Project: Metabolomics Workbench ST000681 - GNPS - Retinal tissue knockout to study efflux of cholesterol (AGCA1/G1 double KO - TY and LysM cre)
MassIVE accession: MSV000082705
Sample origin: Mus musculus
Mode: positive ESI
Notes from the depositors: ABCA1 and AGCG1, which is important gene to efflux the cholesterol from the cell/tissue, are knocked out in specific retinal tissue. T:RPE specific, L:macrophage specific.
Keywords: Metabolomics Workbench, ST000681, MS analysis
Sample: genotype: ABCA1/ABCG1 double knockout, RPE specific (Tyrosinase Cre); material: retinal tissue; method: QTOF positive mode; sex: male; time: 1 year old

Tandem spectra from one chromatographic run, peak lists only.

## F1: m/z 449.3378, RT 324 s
m/z (Th),I
59.0625,739
149.0225,300
165.0912,65
167.0336,33
205.1243,21
219.1392,25
289.1817,79
307.1895,58
352.3564,52
429.3743,1000
447.2908,20
447.3485,523
447.4052,23
449.3399,342

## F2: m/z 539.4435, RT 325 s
m/z (Th),I
59.0616,120
149.0228,139
163.1130,31
165.0897,45
167.0295,26
233.1494,28
275.2020,23
289.1806,81
307.1926,81
352.3592,79
411.3651,34
414.3646,32
429.3725,1000
447.2756,23
447.3502,566
449.3434,626
522.4113,60
522.4384,31
539.4368,59

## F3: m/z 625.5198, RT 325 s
m/z (Th),I
59.0635,25
119.0859,21
149.0203,32
149.0950,21
163.1121,19
165.0874,14
191.1032,40
203.1741,22
208.1344,15
235.0934,19
252.1181,26
289.1761,18
307.1906,23
339.2939,83
352.3540,52
401.3443,25
429.2443,37
429.3748,611
447.3452,395
449.3411,368
449.3888,30
522.4164,76
539.3148,14
539.4451,79
539.4929,33
607.5553,13
623.5380,14
625.5153,1000

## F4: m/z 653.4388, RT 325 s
m/z (Th),I
119.0863,78
265.2527,28
289.1846,24
307.1845,32
339.2868,128
352.3672,24
411.3555,31
429.3720,481
447.3464,266
447.4355,27
449.3429,349
449.4014,26
522.4111,52
524.4830,41
539.3582,23
539.4435,54
623.5282,22
625.5187,1000
653.4478,89

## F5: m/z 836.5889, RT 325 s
m/z (Th),I
184.0723,39
385.2766,22
601.5197,445
645.4905,984
650.5258,38
651.5322,316
695.5013,62
728.5215,293
754.5433,575
778.5443,106
786.5151,1000

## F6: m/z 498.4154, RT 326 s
m/z (Th),I
137.0931,31
149.0946,33
163.1121,72
164.1181,35
165.0908,502
166.0953,94
193.0870,54
202.1296,23
203.1258,57
205.1202,38
206.1262,22
211.0952,110
219.1386,23
234.1615,24
261.1811,33
304.2401,29
315.2470,25
412.3557,21
413.3524,25
427.3792,33
430.2555,26
430.3754,1000
463.3750,209
463.4088,36
498.4115,94

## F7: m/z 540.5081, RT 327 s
m/z (Th),I
59.0612,50
149.0945,31
163.1090,47
164.1106,57
165.0896,562
166.0935,75
177.0923,22
191.1008,24
193.0833,41
203.1300,53
206.1170,27
211.0953,111
318.2492,41
412.3751,35
427.3284,23
427.3751,32
430.2301,20
430.3781,1000
431.3790,36
463.3795,219
487.4286,34
498.3231,63
498.3448,24
498.4326,90
523.4086,55
540.5085,20

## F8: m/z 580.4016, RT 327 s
m/z (Th),I
133.0655,128
163.1135,29
165.0893,366
177.0944,30
191.1046,96
193.0811,27
203.1280,37
205.1166,47
211.0965,179
413.3022,242
430.2379,34
430.3121,30
430.3804,1000
463.3581,46
463.3822,170
498.3249,51
498.3331,29
498.3507,40
498.3880,36
498.4086,137
498.4488,44
523.4050,30
523.4138,52
540.4253,75
540.4866,45
540.5096,49
540.5605,34
580.4053,71

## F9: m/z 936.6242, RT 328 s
m/z (Th),I
184.0726,89
717.4872,48
841.4805,39
878.5673,1000
900.5533,141
932.5417,27
936.6218,248

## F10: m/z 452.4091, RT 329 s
m/z (Th),I
55.0562,45
182.1216,891
452.4027,1000

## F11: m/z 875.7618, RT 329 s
m/z (Th),I
184.0743,46
339.2897,20
624.5081,22
625.5222,497
669.4813,21
675.5367,1000
792.5280,33
810.5345,360
854.5757,852
860.5438,698

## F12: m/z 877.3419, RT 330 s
m/z (Th),I
184.0737,190
600.4902,24
600.5183,30
624.5067,40
625.5235,449
673.3673,20
675.5353,1000
792.5498,42
810.5314,438
843.4844,27
854.5653,938
860.5474,692
860.6708,33
875.5924,28

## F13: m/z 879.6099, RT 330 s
m/z (Th),I
86.0971,36
125.0001,84
184.0731,1000
184.8565,65
184.9651,43
185.0750,303
550.3320,33
551.3352,45
568.3415,44
569.3450,61
675.5434,24
696.5068,29
854.5803,24
860.5524,21
876.7740,330

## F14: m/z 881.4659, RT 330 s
m/z (Th),I
125.0002,30
184.0735,1000
185.0766,359
186.0781,186
187.0804,22
569.3430,22
696.5114,124
878.7700,75
879.5776,663

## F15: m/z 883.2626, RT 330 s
m/z (Th),I
184.0737,232
185.0766,88
186.0785,59
696.5148,25
698.5196,48
881.5842,1000

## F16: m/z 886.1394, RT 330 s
m/z (Th),I
184.0741,70
185.0772,34
186.0792,33
626.5236,39
698.5245,121
700.5364,26
701.5459,229
881.5837,1000
882.5864,37
883.5853,598

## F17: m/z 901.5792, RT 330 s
m/z (Th),I
626.5231,48
696.5062,66
698.5253,79
700.5366,44
701.5496,356
717.4878,127
718.4905,956
841.4730,104
842.4842,1000
881.5831,728
883.5848,427
886.5633,337
898.6789,57

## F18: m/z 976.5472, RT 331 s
m/z (Th),I
550.3273,33
648.2986,22
695.5012,20
717.4873,38
718.4884,294
733.4609,28
842.4838,207
857.4568,168
878.5755,37
881.5812,29
901.5593,1000
916.5257,734
976.5389,967

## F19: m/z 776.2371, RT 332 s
m/z (Th),I
184.0727,29
223.0634,25
297.0822,22
299.0602,48
337.2729,42
355.0698,93
359.0269,36
371.1014,107
429.0871,47
445.1200,54
503.1074,41
577.5109,32
621.4855,995
704.5182,26
741.1950,38
762.5071,1000
762.5944,102
776.2319,281

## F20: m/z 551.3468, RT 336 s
m/z (Th),I
327.0767,182
383.1393,317
439.2023,1000
495.2640,692

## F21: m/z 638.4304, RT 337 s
m/z (Th),I
88.1130,75
223.0513,40
271.2052,24
279.1131,22
327.0806,122
335.1752,52
383.1418,240
439.2023,614
453.1273,48
495.2642,383
509.1887,196
551.3281,713
565.2499,158
609.3815,594
609.5269,22
621.3126,1000
638.4354,218

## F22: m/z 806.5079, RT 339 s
m/z (Th),I
184.0732,714
185.0757,111
186.0773,29
219.1752,26
220.1776,38
221.1812,29
700.5754,114
718.5930,1000

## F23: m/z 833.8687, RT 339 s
m/z (Th),I
184.0728,162
185.0762,44
186.0772,29
649.5196,70
718.5833,117
806.4778,31
806.5562,1000
822.4835,805

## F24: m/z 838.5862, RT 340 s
m/z (Th),I
355.2833,26
385.2751,23
386.2782,44
387.2801,28
695.2924,35
695.5043,295
696.5077,499
697.5098,1000
698.6190,20
699.0340,23
699.2401,63
699.6401,25
780.5560,37
806.5549,35
822.4898,30
833.5828,39
835.8609,38

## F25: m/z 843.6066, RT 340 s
m/z (Th),I
59.0631,56
695.5076,84
696.5087,139
697.5117,1000
838.5317,50

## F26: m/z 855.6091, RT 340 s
m/z (Th),I
184.0733,1000
185.0767,92
578.5255,32
843.5800,29
852.8362,24

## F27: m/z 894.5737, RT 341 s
m/z (Th),I
184.0727,320
695.5032,108
836.5227,119
880.5865,1000
894.5791,167

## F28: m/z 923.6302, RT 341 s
m/z (Th),I
184.0735,49
695.5048,508
836.5236,575
880.5891,1000
894.5751,342
923.6373,77

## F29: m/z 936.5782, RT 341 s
m/z (Th),I
184.0737,23
695.5044,338
751.5628,883
836.5224,366
876.4708,30
878.5704,190
880.5846,496
894.5778,145
923.6320,59
936.5756,1000

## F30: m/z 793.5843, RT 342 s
m/z (Th),I
184.0726,1000
185.0755,141
577.5191,423
621.4879,890
699.5793,25
703.5732,37
704.5746,347
717.5839,375
762.5130,806
762.6234,40
791.0292,34

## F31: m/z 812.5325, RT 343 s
m/z (Th),I
385.2733,55
627.5308,88
671.5016,746
793.5557,111
812.5212,1000

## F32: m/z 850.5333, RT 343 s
m/z (Th),I
184.0729,48
385.2729,72
627.5331,90
671.5029,1000
695.5039,70
792.5489,178
812.5228,865

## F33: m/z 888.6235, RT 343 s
m/z (Th),I
184.0731,169
627.5396,31
671.5005,361
695.5028,92
703.5599,110
792.5549,195
812.5233,364
830.5688,1000
850.5798,371
888.6197,256

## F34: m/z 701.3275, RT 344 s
m/z (Th),I
184.0739,1000

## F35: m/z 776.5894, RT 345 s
m/z (Th),I
184.0734,163
718.5410,31
756.5553,1000

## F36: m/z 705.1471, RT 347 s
m/z (Th),I
124.9997,34
184.0727,1000
185.0758,381
186.0773,172
651.5363,254
687.5670,61
703.3318,32

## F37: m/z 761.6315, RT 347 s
m/z (Th),I
184.0729,428
542.4926,92
666.4842,170
703.5749,1000
706.5412,94
725.5580,486
744.5567,469
761.6210,220

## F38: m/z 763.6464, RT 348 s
m/z (Th),I
184.0738,225
542.4983,34
577.5217,106
578.5231,1000
621.4858,68
622.4922,958
666.4849,74
703.5775,798
704.5760,23
705.5805,216
706.5413,45
725.5591,241
744.5532,235
761.6183,151

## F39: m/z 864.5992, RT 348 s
m/z (Th),I
184.0730,29
341.3060,47
385.2738,23
651.5355,1000
695.5060,29
806.5696,155
846.6193,30
864.5951,192

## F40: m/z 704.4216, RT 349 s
m/z (Th),I
124.9996,42
184.0728,1000
185.0753,363
577.5226,60
686.5703,103
702.3383,56

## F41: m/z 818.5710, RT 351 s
m/z (Th),I
184.0731,162
219.1747,36
220.1772,17
577.5209,528
689.4038,15
708.5485,12
749.5364,13
766.5601,13
818.5713,1000

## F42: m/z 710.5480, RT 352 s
m/z (Th),I
120.9981,15
169.1917,7
184.0722,256
185.0750,134
186.0748,121
187.0798,36
188.0819,6
193.0185,112
211.0247,65
289.1833,83
361.2043,74
379.2099,95
545.6442,11
547.4031,287
564.4280,268
564.4979,7
564.5295,15
564.5970,22
564.6201,20
708.2764,20
710.5519,1000

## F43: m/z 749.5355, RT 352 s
m/z (Th),I
184.0722,308
185.0764,38
577.5196,531
712.5845,23
730.5925,1000
749.5359,57

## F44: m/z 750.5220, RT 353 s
m/z (Th),I
184.0714,133
339.2892,28
577.5201,1000
578.5203,380
609.4868,659
730.5301,52
730.5939,797
748.4958,22
748.5819,365
750.5118,750

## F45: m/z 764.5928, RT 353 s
m/z (Th),I
184.0720,181
577.5186,96
578.5220,89
579.5283,39
609.4877,135
623.5003,98
706.5377,1000
730.5923,93
748.5882,32
749.5907,28
750.5113,115

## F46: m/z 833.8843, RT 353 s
m/z (Th),I
184.0726,362
806.5712,1000

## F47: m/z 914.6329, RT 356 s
m/z (Th),I
184.0731,258
651.5364,23
729.5799,51
856.5873,161
906.6057,1000

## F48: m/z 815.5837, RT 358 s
m/z (Th),I
184.0725,222
342.3103,34
343.3121,27
603.5352,33
604.5369,31
605.5419,205
628.5361,241
629.5427,137
630.5453,572
673.5215,68
674.5228,1000
732.5559,499
736.5638,29
794.5706,759
806.5678,125
807.5737,136

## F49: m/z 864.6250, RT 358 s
m/z (Th),I
184.0731,116
674.5239,24
806.5695,1000
815.5499,37
864.6243,274

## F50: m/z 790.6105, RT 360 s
m/z (Th),I
184.0722,189
369.3513,381
404.3879,61
604.5350,25
605.5402,143
649.5191,150
732.5546,1000

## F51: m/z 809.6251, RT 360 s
m/z (Th),I
124.9995,30
184.0729,1000
185.0757,467
186.0773,344
187.0800,48
732.5590,84
790.5641,50
807.0008,98
